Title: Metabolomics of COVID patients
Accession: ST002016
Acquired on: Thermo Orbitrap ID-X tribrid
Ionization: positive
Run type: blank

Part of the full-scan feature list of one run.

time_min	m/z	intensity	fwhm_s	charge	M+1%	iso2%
12.63	524.371	3.8e5	11	-	-	-
12.63	267.157	1.9e5	3	-	-	-
12.64	391.284	3.3e5	26	1	29	-
12.64	139.075	1.8e5	6	-	-	-
12.65	102.128	3.2e5	137	-	-	-
12.65	121.105	1.4e5	24	-	-	-
12.67	104.948	1.1e6	60	-	-	-
12.67	86.993	1.9e5	53	-	-	-
12.67	227.089	1.8e5	41	-	-	-
12.67	205.086	1.6e5	10	-	-	-
12.67	87.972	1.6e5	13	-	-	-
12.67	411.365	1.5e5	21	-	-	-
12.67	119.019	3.0e6	101	-	-	-
12.67	118.964	1.3e6	8	-	-	-
12.67	370.355	4.0e5	104	-	-	-
12.68	103.006	1.5e6	3	-	-	-
12.68	69.070	1.5e5	17	-	-	-
12.68	227.040	1.4e5	24	-	-	-
12.69	116.988	5.8e5	9	-	-	-
12.69	87.081	1.8e5	10	-	-	-
12.69	211.094	7.9e5	219	-	-	-
12.69	297.168	1.4e5	9	-	-	-
12.70	120.102	1.9e6	4	-	-	-
12.70	271.115	4.4e5	162	-	-	-
12.70	397.220	1.4e5	12	-	-	-
12.71	261.131	1.6e5	71	-	-	-
12.71	116.948	1.7e6	9	-	-	-
12.71	211.133	3.4e5	6	-	-	-
12.72	214.989	1.7e5	18	-	-	-
12.72	406.280	1.4e5	15	-	-	-
12.73	130.159	8.2e5	243	-	-	-
12.73	139.075	1.6e5	4	-	-	-
12.73	120.102	1.8e6	48	-	-	-
12.73	179.106	1.9e5	4	-	-	-
12.75	189.044	1.4e5	19	-	-	-
12.76	211.133	3.0e5	2	-	-	-
12.77	132.958	1.9e6	17	-	-	-
12.77	106.964	1.5e6	2	-	-	-
12.77	449.360	5.0e5	6	1	19	-
12.77	179.107	1.9e5	8	-	-	-
